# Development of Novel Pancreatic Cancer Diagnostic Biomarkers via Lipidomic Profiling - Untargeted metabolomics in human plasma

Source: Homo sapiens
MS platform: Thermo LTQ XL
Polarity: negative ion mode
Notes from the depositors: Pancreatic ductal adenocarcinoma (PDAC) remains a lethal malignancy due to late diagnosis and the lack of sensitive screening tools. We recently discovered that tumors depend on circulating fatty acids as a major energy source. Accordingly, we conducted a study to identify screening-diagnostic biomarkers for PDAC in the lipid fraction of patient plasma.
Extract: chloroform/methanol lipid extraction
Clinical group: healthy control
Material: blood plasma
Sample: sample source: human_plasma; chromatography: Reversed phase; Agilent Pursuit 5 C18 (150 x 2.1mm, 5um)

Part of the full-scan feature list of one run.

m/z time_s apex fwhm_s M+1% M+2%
91.0 6 6.6e5 4 - -
91.0 13 7.0e5 5 - -
91.0 22 1.7e6 4 - -
89.0 22 1.1e5 19 - -
187.1 28 5.9e4 9 - -
250.1 31 6.5e4 15 - -
91.0 38 1.2e6 3 - -
187.1 51 7.3e4 16 - -
145.1 51 5.7e4 9 - -
201.1 51 5.6e4 3 - -
91.0 54 7.8e5 5 - -
89.0 54 8.6e4 26 - -
187.1 56 7.3e4 8 - -
201.1 59 5.3e4 5 - -
229.2 59 5.4e4 5 - -
160.8 63 7.6e5 3 - -
197.8 63 5.7e5 2 - -
195.8 63 4.6e5 2 - -
199.8 63 2.8e5 2 - -
162.8 63 7.9e5 3 - -
150.9 65 1.6e6 3 - -
94.9 65 1.6e6 6 - -
152.9 65 1.6e6 3 - -
92.9 65 1.3e6 7 - -
268.8 65 1.3e6 3 - -
210.8 65 1.0e6 3 - -
266.8 65 7.7e5 3 - -
208.8 65 7.6e5 3 - -
270.8 65 7.4e5 3 - -
154.9 65 4.9e5 3 - -
212.8 65 4.7e5 2 - -
81.0 65 4.6e5 3 - -
215.0 65 3.3e6 9 - -
217.0 65 1.0e6 9 - -
187.0 66 6.8e5 9 - -
218.9 66 4.2e5 5 - -
220.9 67 3.8e5 5 - -
91.0 68 1.2e6 15 - -
230.9 70 3.0e5 6 - -
103.0 70 2.1e6 11 - -
296.9 70 2.9e5 3 - -
105.0 71 6.9e5 11 - -
228.9 71 4.4e5 7 - -
170.9 71 6.3e5 9 - -
113.0 72 3.8e6 9 - -
225.1 72 1.4e6 11 - -
238.9 72 7.2e5 8 - -
306.9 72 3.5e5 5 - -
129.0 72 2.8e5 5 - -
181.0 72 7.7e5 7 - -
249.0 72 6.3e5 6 - -
179.1 73 1.5e6 11 - -
316.9 73 2.2e5 2 - -
157.0 75 6.3e5 8 - -
269.0 75 3.9e5 14 - -
89.0 76 6.5e5 10 - -
103.0 76 2.3e5 4 - -
147.0 77 5.4e5 5 - -
167.0 78 2.6e5 6 - -
210.8 78 2.4e5 14 - -
129.1 82 7.3e5 5 - -
150.9 82 3.9e5 19 - -
152.9 82 3.7e5 20 - -
367.2 82 2.4e5 2 - -
208.8 82 1.8e5 9 - -
197.8 84 5.3e5 22 - -
195.8 84 4.1e5 21 - -
162.8 88 7.3e5 22 - -
199.8 88 2.6e5 21 - -
164.8 88 2.4e5 40 - -
160.8 89 7.1e5 22 - -
397.2 89 1.7e5 3 - -
154.9 91 1.3e5 12 - -
242.2 96 2.2e5 6 - -
420.2 105 4.1e6 11 25 -
412.2 105 1.1e6 18 22 -
91.0 105 1.1e6 7 - -
411.2 105 7.8e5 14 - -
374.2 105 5.7e5 11 - -
410.2 106 3.3e6 18 - -
375.2 107 1.2e5 4 - -
239.1 108 2.7e5 7 - -
344.0 108 1.6e5 73 - -
154.9 113 1.5e5 34 - -
91.0 119 7.3e5 5 - -
294.2 122 1.1e5 5 - -
293.2 124 6.6e5 10 - -
191.1 124 4.8e5 9 - -
329.2 124 2.1e5 11 - -
239.1 124 9.9e4 3 - -
257.8 129 2.6e5 28 - -
219.8 129 1.7e5 27 - -
91.0 129 8.3e5 4 - -
255.8 129 2.3e5 28 - -
221.8 130 1.2e5 15 - -
91.0 136 1.8e6 5 - -
164.9 136 2.3e5 62 - -
213.0 136 1.7e5 30 - -
170.9 136 1.6e5 15 - -
141.0 136 1.4e5 14 - -
